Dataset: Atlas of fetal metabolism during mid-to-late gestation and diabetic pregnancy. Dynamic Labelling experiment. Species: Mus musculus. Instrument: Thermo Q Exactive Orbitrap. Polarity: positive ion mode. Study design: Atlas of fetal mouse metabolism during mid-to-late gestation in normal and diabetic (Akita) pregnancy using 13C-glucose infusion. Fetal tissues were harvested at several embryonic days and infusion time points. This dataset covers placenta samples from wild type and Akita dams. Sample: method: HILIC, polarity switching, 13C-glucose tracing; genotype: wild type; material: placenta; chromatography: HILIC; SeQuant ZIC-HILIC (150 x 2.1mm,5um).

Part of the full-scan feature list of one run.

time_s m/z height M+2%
1216 268.1029 5.4e3 -
1216 262.1233 4.1e3 -
1216 213.1226 3.5e3 -
1216 392.2854 3.0e3 -
1216 258.9658 2.5e3 -
1219 234.0883 4.2e3 -
1219 244.9444 3.9e3 -
1219 148.0600 3.2e3 -
1223 120.0555 3.2e3 -
1223 340.9144 3.1e3 -
1226 112.0755 7.4e3 -
1229 351.9360 2.9e4 -
1229 360.9010 5.6e3 -
1229 316.9115 4.5e3 -
1229 259.9636 3.1e3 -
1229 73.0652 2.8e3 -
1232 416.8703 8.9e3 -
1232 312.8986 6.3e3 -
1232 228.1224 4.7e3 -
1232 128.0816 4.4e3 -
1232 294.0551 2.9e3 -
1232 294.9172 2.7e3 -
1236 102.0131 7.2e4 -
1236 318.9376 8.8e3 -
1236 368.8937 3.9e3 -
1236 162.0756 3.7e3 -
1236 201.1226 3.2e3 -
1236 282.2778 2.8e3 -
1239 260.9422 6.3e3 -
1239 538.8370 5.9e3 -
1239 439.8388 4.1e3 -
1239 166.0858 3.5e3 -
1239 202.1066 2.5e3 -
1242 494.8472 1.0e4 -
1242 300.9215 8.3e3 -
1242 100.0394 7.2e3 -
1242 810.7373 6.8e3 -
1242 334.9594 4.7e3 -
1242 121.0267 4.6e3 -
1242 498.8454 4.0e3 -
1242 394.8755 3.4e3 -
1242 133.0856 3.2e3 -
1242 774.7743 3.0e3 -
1242 388.2524 2.6e3 -
1245 198.0004 6.7e4 -
1245 219.1736 1.6e4 -
1245 144.0425 1.4e4 -
1245 312.9432 6.4e3 -
1245 187.0961 4.0e3 -
1245 313.9323 3.6e3 -
1245 170.0807 3.4e3 -
1249 274.9430 6.6e4 -
1249 234.9667 7.0e3 -
1249 569.9536 5.3e3 -
1249 315.9277 3.9e3 -
1252 400.8811 8.9e3 -
1252 450.0086 6.9e3 -
1252 235.9637 5.0e3 -
1252 184.0726 2.5e3 -
1255 127.0500 9.0e3 -
1255 346.9805 5.6e3 -
1255 438.8820 4.6e3 -
1255 432.8868 3.3e3 -
1255 350.0501 3.2e3 -
1255 194.1364 3.2e3 -
1255 198.0156 3.0e3 -
1258 145.0184 5.3e4 -
1258 180.0022 1.4e4 -
1258 454.8543 4.8e3 -
1258 313.9405 4.6e3 -
1258 329.9539 4.4e3 -
1258 198.9998 3.9e3 -
1258 171.1012 3.8e3 -
1258 137.0593 3.7e3 -
1258 215.0154 3.7e3 -
1258 96.0639 3.7e3 -
1258 231.1333 3.2e3 -
1258 291.1690 3.1e3 -
1262 215.0936 2.9e4 -
1262 257.9667 2.7e4 -
1262 293.9330 1.4e4 -
1262 338.9064 1.1e4 -
1262 254.0625 7.1e3 -
1262 199.9967 5.1e3 -
1262 236.0807 4.3e3 -
1262 212.1174 3.9e3 -
1262 143.0699 3.9e3 -
1262 204.1223 3.5e3 -
1265 172.0962 9.9e3 -
1265 315.0784 9.1e3 -
1265 276.9399 5.2e3 -
1265 140.1066 3.9e3 -
1265 573.8182 3.4e3 -
1265 445.1180 3.2e3 -
1265 113.0960 3.0e3 -
1265 300.2006 2.7e3 -
1265 432.2784 2.5e3 -
1268 250.9933 1.2e4 -
1268 251.0535 1.0e4 -
1268 174.9844 9.6e3 -
1268 334.9093 8.7e3 -
1268 216.9528 7.7e3 -
1268 212.0627 5.2e3 -
1268 213.1113 3.6e3 -
1268 99.0806 3.5e3 -
1268 352.9362 3.4e3 -
1268 209.1280 2.8e3 -
1268 542.8127 2.6e3 -
1268 98.0966 2.4e3 -
1271 274.9930 1.9e4 -
1271 431.8891 5.2e3 -
1271 290.9168 5.2e3 -
1271 656.2491 5.1e3 -
1271 476.8355 4.6e3 -
1271 471.8813 4.4e3 -
1271 228.2311 4.2e3 -
1271 556.8514 3.9e3 -
1271 222.9624 3.6e3 -
1271 253.1787 3.3e3 -
1271 299.9559 2.8e3 -
1271 131.0812 2.7e3 -
1275 233.9668 7.5e4 -
1275 197.0164 5.5e4 -
1275 311.9437 3.9e4 -
1275 352.9198 3.8e4 -
1275 378.8988 1.9e4 -
1275 256.9827 1.8e4 -
1275 156.9863 1.2e4 -
1275 251.9772 1.1e4 -
1275 221.0164 1.0e4 -
1275 554.8129 8.2e3 -
1275 394.8885 6.1e3 -
1275 171.1009 4.5e3 -
1275 313.9820 4.4e3 -
1275 173.0164 4.3e3 -
1275 209.0593 3.4e3 -
1275 347.9644 3.3e3 -
1275 188.1279 2.9e3 -
1275 373.9435 2.8e3 -
1275 274.9584 2.8e3 -
1275 206.0663 2.7e3 -
1278 273.9590 2.1e4 -
1278 453.8699 9.7e3 -
1278 390.8757 9.7e3 -
1278 234.9507 7.4e3 -
1278 277.0938 5.5e3 -
1278 140.0702 5.4e3 -
1278 223.9795 5.0e3 -
1278 234.0883 4.9e3 -
1278 446.1659 4.5e3 -
1278 206.0888 3.6e3 -
1278 197.1165 3.5e3 -
1278 227.2001 3.4e3 -
1278 149.1168 2.7e3 -
1278 294.0551 2.6e3 -
1281 102.0131 7.7e4 -
1281 174.0004 6.9e4 -
1281 212.0807 2.3e4 -
1281 212.1110 1.4e4 -
1281 277.9564 7.4e3 -
1281 80.0249 5.2e3 -
1281 222.9951 4.6e3 -
1281 212.0719 4.6e3 -
1281 85.0763 4.0e3 -
1281 199.0956 3.7e3 -
1281 181.0855 3.2e3 -
1281 150.0909 3.1e3 -
1281 388.2523 3.0e3 -
1281 313.9324 2.9e3 -
1284 156.0022 7.4e3 -
1284 687.9230 4.6e3 -
1288 356.8902 4.3e3 -
1288 184.0632 2.7e3 -
1291 212.1268 7.7e3 -
1291 663.9647 4.2e3 -
1291 264.1582 3.9e3 -
1291 204.1222 3.7e3 -
1291 200.1276 3.6e3 -
1294 155.9898 2.4e4 -
1294 445.1630 2.3e4 -
1294 179.9898 1.8e4 -
1294 423.1810 1.1e4 -
1294 294.9298 6.3e3 -
1294 212.0594 6.2e3 -
1294 353.9196 5.8e3 -
1294 212.0675 4.2e3 -
1294 410.0163 4.1e3 -
1294 187.1071 4.0e3 -
1294 379.8986 3.9e3 -
1294 84.0811 3.5e3 -
1294 170.0807 3.0e3 -
1298 120.1018 3.3e4 -
1298 545.9964 9.6e3 -
1298 186.0450 4.7e3 -
1298 234.0641 4.2e3 -
1298 103.0867 3.5e3 -
1298 158.0960 2.9e3 -
1298 175.9970 2.8e3 -
1301 121.0187 3.7e4 -
1301 612.8156 5.4e3 -
